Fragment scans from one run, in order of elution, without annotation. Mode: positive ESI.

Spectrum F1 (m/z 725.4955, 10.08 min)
strong (>30%): 685.4364 686.4382
medium (5-30%): 495.2706 551.3287 663.4503 687.4452 706.4830 721.4918 721.8280 725.4932

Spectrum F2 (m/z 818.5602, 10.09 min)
strong (>30%): 818.5571
medium (5-30%): 438.2832 706.1497 706.4865 816.5713
weak (<5%): 101.0962 302.2105 525.8489 815.0499 815.5530

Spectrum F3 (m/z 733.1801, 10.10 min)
strong (>30%): 115.0731 438.2845 467.3051 706.8174 729.4802 730.1568 730.4880 730.8140 731.1675 731.5093

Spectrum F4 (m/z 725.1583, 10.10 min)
strong (>30%): 685.4358 721.1634 721.4956 725.1599
medium (5-30%): 663.4548 686.4348 706.1478 706.4785 721.8354 722.1599

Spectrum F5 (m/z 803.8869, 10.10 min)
strong (>30%): 801.6412 803.8820
medium (5-30%): 503.3211 706.1542 754.8346 755.1769 799.8811 801.8958 802.0891 802.2350

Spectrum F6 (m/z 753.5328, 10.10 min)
strong (>30%): 749.8391 750.1710 750.5084 750.8433 753.5359
medium (5-30%): 117.0915 706.5017 721.9811 737.4879 751.5034

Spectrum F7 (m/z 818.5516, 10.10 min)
strong (>30%): 818.5550
medium (5-30%): 706.1487 769.8570 816.5671 816.8865
weak (<5%): 99.0795 360.1834 770.2072 815.5813 816.2091

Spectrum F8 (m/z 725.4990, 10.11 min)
strong (>30%): 685.4360 725.4959
medium (5-30%): 686.4318 706.4836 706.8179 721.4935 721.8293 722.4925 723.1672 723.4941

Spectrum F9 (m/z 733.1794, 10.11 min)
strong (>30%): 286.8570 409.2714 706.4831 707.1533 730.1553 730.4824 730.8267 731.5290
medium (5-30%): 467.3120 496.3351

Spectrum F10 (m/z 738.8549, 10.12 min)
strong (>30%): 117.0898 157.1131 186.1216 195.1453 215.1511 735.4994 735.8345 736.1743 736.5170 738.8508

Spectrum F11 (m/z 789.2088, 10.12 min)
strong (>30%): 789.2081
medium (5-30%): 99.0786 117.0900 124.0857 740.1693 770.5224 785.2033 785.5531 787.2064 787.5412

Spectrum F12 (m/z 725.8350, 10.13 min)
strong (>30%): 725.8311
medium (5-30%): 663.4510 685.4394 686.4368 705.8167 706.1524 706.4919 706.8209 721.8185 722.1607

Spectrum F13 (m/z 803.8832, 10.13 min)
strong (>30%): 801.6536 803.8813
medium (5-30%): 754.8524 801.8904 802.2222
weak (<5%): 679.4731 706.4817 706.8194 725.8364 737.4982

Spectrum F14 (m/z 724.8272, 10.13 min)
strong (>30%): 685.4365 721.1581 721.4911 724.8264
medium (5-30%): 117.0898 686.4391 706.1562 706.4907 720.8308 722.1578

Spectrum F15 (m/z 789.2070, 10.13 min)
strong (>30%): 789.2049
medium (5-30%): 101.0763 740.1810 740.4995 764.2173 785.2094 785.5396 786.5374 787.2206 787.5576

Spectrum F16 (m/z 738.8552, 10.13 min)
strong (>30%): 117.0887 244.1644 302.2094 389.2414 735.4923 735.8304 736.1719 736.4830 736.9778 738.8541

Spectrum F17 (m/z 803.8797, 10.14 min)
strong (>30%): 801.6406 803.8814
medium (5-30%): 801.9011 802.2267
weak (<5%): 175.1318 233.1696 273.1811 754.8472 800.2061 801.5631

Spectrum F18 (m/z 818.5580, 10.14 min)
strong (>30%): 818.5585
weak (<5%): 286.8596 409.2648 512.9954 764.5193 814.8905 815.5828 816.0611 816.5316 816.5688

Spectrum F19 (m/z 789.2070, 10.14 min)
strong (>30%): 789.2047
medium (5-30%): 445.2806 740.4995 740.8300 769.8583 784.8640 785.2021 785.5394 787.2136 787.5713

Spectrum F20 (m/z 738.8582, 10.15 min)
strong (>30%): 166.1277 175.1302 215.1420 389.2541 679.4531 735.4929 735.8489 736.1711 736.4750 736.9977

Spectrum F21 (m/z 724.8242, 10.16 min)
strong (>30%): 721.1586 724.8251
medium (5-30%): 117.0901 175.1301 685.4449 706.1573 706.4965 720.8265 721.4960 721.8156

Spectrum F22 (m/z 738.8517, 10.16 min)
strong (>30%): 87.0420 175.1343 186.1232 518.3431 735.4865 735.8271 736.1666 736.4962 737.2472 738.8549

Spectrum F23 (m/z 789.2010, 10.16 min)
strong (>30%): 789.2067
medium (5-30%): 267.1784 740.1688 740.4964 740.8501 769.5303 785.1965 785.5571 787.2275 787.5557

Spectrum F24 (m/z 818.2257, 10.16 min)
strong (>30%): 818.2224
medium (5-30%): 482.3123 759.8536 798.8739 814.5626 814.8795 816.5728
weak (<5%): 173.0764 325.2366 661.4317

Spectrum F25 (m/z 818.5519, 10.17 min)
strong (>30%): 818.5543
medium (5-30%): 740.8412 816.5660 816.9058
weak (<5%): 117.0892 192.1298 725.5023 759.4888 781.0375 814.5541

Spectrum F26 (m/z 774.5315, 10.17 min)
strong (>30%): 774.5314
medium (5-30%): 715.4965 754.8586 755.1765 770.1859 770.5247 771.0438 771.1874 772.2003 772.5385

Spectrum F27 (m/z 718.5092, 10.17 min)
strong (>30%): 525.3510 715.4749 715.8146 716.1477 716.4961
medium (5-30%): 360.2451 466.3032 715.1497 716.0190 716.8153

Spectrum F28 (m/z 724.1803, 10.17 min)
strong (>30%): 206.1367 389.2489 563.3792 685.4429 686.4384 720.8275 721.1552 721.4892 721.8198 724.1761

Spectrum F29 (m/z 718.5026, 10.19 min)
strong (>30%): 117.0896 715.4850 715.8138 716.1519 716.4810
medium (5-30%): 247.8286 409.2650 496.3233 525.3463 583.3948

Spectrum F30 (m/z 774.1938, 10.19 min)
strong (>30%): 774.1960
medium (5-30%): 467.3137 736.4844 755.1826 755.5173 769.8636 770.1877 770.5239 770.8620 772.5379

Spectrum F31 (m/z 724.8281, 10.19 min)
strong (>30%): 724.8256
medium (5-30%): 117.0901 186.1223 364.2431 563.3683 685.4357 686.4435 706.1570 721.1619 721.4903

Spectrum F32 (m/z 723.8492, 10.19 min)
strong (>30%): 117.0894 563.3737 685.4399 720.8245 721.1635 721.4954 721.8330
medium (5-30%): 302.2170 505.3415 686.4493

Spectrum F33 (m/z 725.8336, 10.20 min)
strong (>30%): 725.8333
weak (<5%): 99.0795 108.0835 117.0886 186.1199 325.2171 685.4409 723.5040 723.8427 724.1772

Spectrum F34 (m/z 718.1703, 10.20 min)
strong (>30%): 267.1788 380.2456 715.4821 715.8220 716.1562 716.4871
medium (5-30%): 115.0745 117.0904 157.1222 716.0056

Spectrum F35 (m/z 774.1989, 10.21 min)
strong (>30%): 774.1984
medium (5-30%): 749.5012 754.8404 769.8553 770.2012 770.5331 771.1942 771.5352 771.7880 772.5480

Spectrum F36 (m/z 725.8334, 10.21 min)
strong (>30%): 725.8315
weak (<5%): 99.0796 101.0929 117.0898 447.2983 685.4390 686.4409 723.5042 723.8398 724.1765

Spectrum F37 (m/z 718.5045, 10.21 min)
strong (>30%): 117.0914 175.1308 247.8301 267.1743 447.2969 496.3236 563.3730 715.4818 715.8228 716.1598

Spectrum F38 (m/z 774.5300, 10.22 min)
strong (>30%): 774.5285
medium (5-30%): 175.1318 206.1486 725.5017 755.1874 770.5290 772.8784
weak (<5%): 715.8145 772.5473 772.5892

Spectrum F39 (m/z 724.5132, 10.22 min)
strong (>30%): 175.1346 302.2056 505.3467 563.3795 679.4621 685.4374 719.5082 720.8268 721.1594 721.4941

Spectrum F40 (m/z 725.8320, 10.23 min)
strong (>30%): 725.8312
weak (<5%): 99.0780 117.0928 186.1219 306.2005 325.2221 679.4550 685.4355 723.8497 724.1818

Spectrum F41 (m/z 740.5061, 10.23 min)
strong (>30%): 740.5068
weak (<5%): 431.7826 447.3004 467.3065 679.4620 725.4984 725.8376 737.4940 738.5176 738.8555

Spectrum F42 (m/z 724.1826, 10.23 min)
strong (>30%): 157.1174 233.1756 467.2956 685.4324 720.8231 721.1636 721.4982 721.8263 721.9860 724.1821

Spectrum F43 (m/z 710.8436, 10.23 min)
strong (>30%): 117.0913 137.1094 233.1739 706.8167 707.1581 707.4884 708.1378
medium (5-30%): 99.0776 243.1601 708.5075

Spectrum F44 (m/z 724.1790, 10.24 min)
strong (>30%): 117.0891 175.1326 186.1280 325.8923 505.3275 685.4377 720.8235 721.1585 721.4987 724.1799

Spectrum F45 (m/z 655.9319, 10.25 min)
strong (>30%): 652.9583 655.9395
medium (5-30%): 181.0860 215.1521 591.3585 639.7467 652.4624 652.6812 653.4648 653.7726

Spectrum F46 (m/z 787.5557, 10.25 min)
strong (>30%): 175.1318 244.1626 511.8250 741.1669 783.5394 783.8651 784.1933 784.5432 784.8660 785.5596

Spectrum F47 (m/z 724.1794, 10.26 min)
strong (>30%): 99.0807 108.0849 117.0896 267.1786 686.4494 720.8228 721.1581 721.5035 721.8221 724.1859

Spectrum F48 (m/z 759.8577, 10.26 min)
strong (>30%): 755.8464 759.8538
medium (5-30%): 706.1516 725.8422 740.4995 740.8438 741.1777 756.0359 756.1785 756.5358

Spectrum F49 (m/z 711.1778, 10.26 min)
strong (>30%): 117.0880 707.4917 709.4869
medium (5-30%): 87.0424 101.0945 215.1476 233.1751 244.1623 447.2951 708.4933

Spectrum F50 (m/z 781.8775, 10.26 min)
strong (>30%): 725.4936 725.8282 726.1672 726.5027 778.8454
medium (5-30%): 736.4822 778.5381 779.1888 779.5084 780.1953

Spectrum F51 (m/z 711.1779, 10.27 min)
strong (>30%): 137.1072 707.4893 708.7437 709.4919
medium (5-30%): 99.0776 101.0934 186.1229 447.2929 505.3455 621.4175

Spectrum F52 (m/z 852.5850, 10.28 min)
strong (>30%): 852.5809
medium (5-30%): 725.8427 740.1688 754.8533 803.5544 803.8857 848.5690 848.8719 850.6005 850.9163

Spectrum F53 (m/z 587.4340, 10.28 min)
strong (>30%): 587.4296
medium (5-30%): 80.9459 242.1875 291.1536 341.3303 457.0578 526.6793 585.4272
weak (<5%): 215.0271 343.1641

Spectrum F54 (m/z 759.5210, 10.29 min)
strong (>30%): 759.5175
medium (5-30%): 715.4772 725.5042 740.1718 740.5032 755.5153 755.8438 756.0413 757.0446 757.6180

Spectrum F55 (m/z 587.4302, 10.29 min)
strong (>30%): 587.4300
medium (5-30%): 166.1228 193.1306 217.1060 249.0683 267.9387 412.9976 415.2644 584.4222 585.1038

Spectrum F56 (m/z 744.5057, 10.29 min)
strong (>30%): 740.5074 740.8397 741.1781
medium (5-30%): 725.4987 725.8279 726.1688 740.1725 741.5083 741.8436 744.5056

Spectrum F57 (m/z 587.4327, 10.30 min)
strong (>30%): 587.4373
medium (5-30%): 137.0544 196.0348 310.3195 313.2576 366.2495 418.2838 476.0107 585.2860 585.4449

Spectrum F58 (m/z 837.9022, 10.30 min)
strong (>30%): 837.9004
medium (5-30%): 157.1219 173.0803 325.9006 475.2819 605.9001 725.8174 758.5684 788.8751 834.5563

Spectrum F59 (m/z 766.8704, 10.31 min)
strong (>30%): 99.0783 101.0695 262.8395 482.3067 725.5034 726.1670 763.5311 764.1881 764.5085 764.8620

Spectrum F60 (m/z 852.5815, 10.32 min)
strong (>30%): 852.5806
medium (5-30%): 603.4111 741.1722 775.5327 793.2150 796.5534 803.8787 848.5839 849.1010 849.5905

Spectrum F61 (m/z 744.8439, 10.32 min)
strong (>30%): 725.4951 725.8305 740.8402 741.1740 741.5085 744.8448
medium (5-30%): 726.1709 726.5007 740.5078 741.8459

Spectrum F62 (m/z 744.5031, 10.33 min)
strong (>30%): 740.5081 740.8421 741.1791 744.5074
medium (5-30%): 725.5009 725.8286 726.1631 740.1740 741.5136 741.8491

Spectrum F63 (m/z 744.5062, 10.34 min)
strong (>30%): 740.5073 740.8370 741.1752 741.5089 744.5075
medium (5-30%): 725.4967 725.8282 726.1630 726.4981 740.1702

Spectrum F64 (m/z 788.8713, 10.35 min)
strong (>30%): 788.8745
medium (5-30%): 785.0511 786.5250
weak (<5%): 117.0895 215.1420 228.8150 740.5017 785.5518 786.0630 787.1757

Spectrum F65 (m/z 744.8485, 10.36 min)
strong (>30%): 725.8324 740.8372 741.1754 744.8416
medium (5-30%): 325.2159 725.4969 725.7307 726.1629 741.5153 741.8401

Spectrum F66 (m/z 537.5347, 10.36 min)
strong (>30%): 282.2789 283.2822 537.5364
medium (5-30%): 218.0869 281.2935 299.3015 300.3163 321.1735 431.1927 535.3289

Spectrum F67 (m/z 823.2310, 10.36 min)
strong (>30%): 823.2354
medium (5-30%): 493.3592 725.5140 768.8430 774.5112 820.0641 820.5725 821.0522 821.2244 821.5751

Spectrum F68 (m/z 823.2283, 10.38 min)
strong (>30%): 823.2311
medium (5-30%): 774.5229 774.8578 803.5488 804.2046 819.5619 820.5782 820.9333 821.0540 821.5942

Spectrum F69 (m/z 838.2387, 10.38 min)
strong (>30%): 838.2424
medium (5-30%): 496.3277 583.4091 725.4848 725.8276 789.1990 834.5692 835.8871 836.2413 836.6151

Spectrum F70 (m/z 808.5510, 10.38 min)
strong (>30%): 804.8764 808.5513
medium (5-30%): 374.2503 726.5093 803.8729 804.2170 805.0677 805.2066 806.5662 806.9001

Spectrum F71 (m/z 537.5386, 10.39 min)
strong (>30%): 282.2802 537.5352
medium (5-30%): 281.2962 283.2863 299.3048
weak (<5%): 203.0483 300.3119 496.9848 535.3617

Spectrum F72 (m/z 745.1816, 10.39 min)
strong (>30%): 725.8331 745.1810
medium (5-30%): 115.0762 724.8526 725.5067 726.1649 742.5077 742.8391 743.5085 743.5646

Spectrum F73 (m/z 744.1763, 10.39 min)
strong (>30%): 740.5049 740.8479 744.1713
medium (5-30%): 725.4991 725.8250 726.1596 740.1691 741.1763 741.5120 742.5170

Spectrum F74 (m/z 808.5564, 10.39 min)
strong (>30%): 806.5734 808.5543
medium (5-30%): 703.9734 725.8234 760.5342 804.2155 804.5571 805.2156 805.5645 806.8879

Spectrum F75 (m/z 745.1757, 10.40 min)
strong (>30%): 745.1786
medium (5-30%): 724.8275 725.1671 725.5080 725.8308 726.1660 741.1739 741.5379 742.0287 743.5175

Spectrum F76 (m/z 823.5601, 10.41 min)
strong (>30%): 823.5635
medium (5-30%): 101.0924 774.2043 774.5309 775.2039 819.5580 819.8573 820.0775 821.2372 821.5773

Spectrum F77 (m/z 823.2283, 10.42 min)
strong (>30%): 823.2311
medium (5-30%): 157.1230 774.5359 820.2230 820.5582 821.5708
weak (<5%): 737.5009 803.8749 821.2480 821.6359

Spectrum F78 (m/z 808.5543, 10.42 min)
strong (>30%): 808.5550
medium (5-30%): 398.2740 725.7034 759.8570 804.5572 805.0583 806.0645 806.5630 806.8924
weak (<5%): 554.8885

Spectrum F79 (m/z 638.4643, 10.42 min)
strong (>30%): 638.4653
medium (5-30%): 227.1162 329.8664 380.2720 609.4620 634.6668 635.1730 635.4305 636.4584 636.9325

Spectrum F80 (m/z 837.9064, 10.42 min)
strong (>30%): 837.9037
medium (5-30%): 496.3524 726.1613 759.8615 783.8695 834.5901 835.5951 835.9321 836.0954 836.2442

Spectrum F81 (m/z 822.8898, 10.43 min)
strong (>30%): 822.8922
medium (5-30%): 99.0776 345.2158 401.9421 726.1722 774.1876 789.5528 819.2343 820.5790 821.2488

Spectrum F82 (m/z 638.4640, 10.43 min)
strong (>30%): 636.9319 638.4626
medium (5-30%): 270.7361 311.1498 469.0532 563.3622 623.1680 634.6707 635.1669 635.4163

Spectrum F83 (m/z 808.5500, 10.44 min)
strong (>30%): 808.5514
medium (5-30%): 723.5106 759.8555 760.2038 789.5588 804.2164 806.0695 806.5776 806.8985
weak (<5%): 759.5233

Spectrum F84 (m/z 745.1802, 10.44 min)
strong (>30%): 745.1790
medium (5-30%): 725.1713 725.4877 742.0393 743.1851
weak (<5%): 157.1221 175.1312 725.8317 741.5209 743.5197

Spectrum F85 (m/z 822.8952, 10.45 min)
strong (>30%): 822.8925
medium (5-30%): 745.1678 774.1844 820.3088 821.0917
weak (<5%): 325.8712 403.2553 706.4653 774.8642 821.2574

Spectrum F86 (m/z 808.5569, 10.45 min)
strong (>30%): 808.5523
medium (5-30%): 117.0888 759.5247 760.1765 760.5202 804.5438 804.8721 805.2078 806.5869 806.8937

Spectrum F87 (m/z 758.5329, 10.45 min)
strong (>30%): 215.1462 281.8537 438.2838 496.3203 621.4210 728.3200 754.8696 755.1778 755.5163 758.5307

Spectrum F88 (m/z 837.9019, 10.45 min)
strong (>30%): 837.9008
medium (5-30%): 99.0818 173.0798 302.2049 438.2855 496.3406 835.5848 835.9122 836.0999 836.2545

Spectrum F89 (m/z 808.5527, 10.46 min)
strong (>30%): 808.5526
medium (5-30%): 525.3574 547.3586 745.5080 759.5247 759.8565 805.5622 806.5720 806.9122
weak (<5%): 233.1738

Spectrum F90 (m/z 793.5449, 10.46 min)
strong (>30%): 789.5460 789.8695 793.5451
medium (5-30%): 763.2601 774.2330 774.5383 789.2095 790.1794 790.5624 791.8782

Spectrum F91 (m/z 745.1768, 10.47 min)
strong (>30%): 745.1783
medium (5-30%): 743.5233
weak (<5%): 117.0898 215.1486 725.5178 725.8376 741.5339 742.0287 742.5325 743.1908

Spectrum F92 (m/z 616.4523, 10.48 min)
strong (>30%): 616.4477
medium (5-30%): 212.9136 245.9314 248.9178 267.9412 349.9511 393.9714 540.0140 558.0073 614.4368

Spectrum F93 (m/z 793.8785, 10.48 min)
strong (>30%): 793.8709
medium (5-30%): 99.0792 233.1764 740.4998 774.1828 774.5424 789.8893 790.5684 790.8771 791.5452

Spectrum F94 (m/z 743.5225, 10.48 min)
strong (>30%): 740.1697 740.5017 740.8446 741.5331
medium (5-30%): 325.2156 389.2535 725.5031 737.5046 738.5156 740.7340

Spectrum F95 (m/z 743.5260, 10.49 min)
strong (>30%): 215.1456 725.1666 739.5202 739.9802 740.1719 740.2430 740.5044 740.8429 741.5125 743.5312

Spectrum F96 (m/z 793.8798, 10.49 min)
strong (>30%): 793.8790
medium (5-30%): 197.1127 774.5155 789.8690 790.0883 790.2126 790.5882 791.0412 791.2049 792.0456

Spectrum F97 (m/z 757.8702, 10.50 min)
strong (>30%): 175.1306 721.4838 754.1888 754.5248 754.8508 755.1852 755.5065 755.6729 756.0037 757.8680

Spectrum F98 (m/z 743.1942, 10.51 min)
strong (>30%): 496.3321 525.8529 725.8502 737.4988 740.0192 740.5164 740.8489 741.5331 743.1859
medium (5-30%): 741.0530
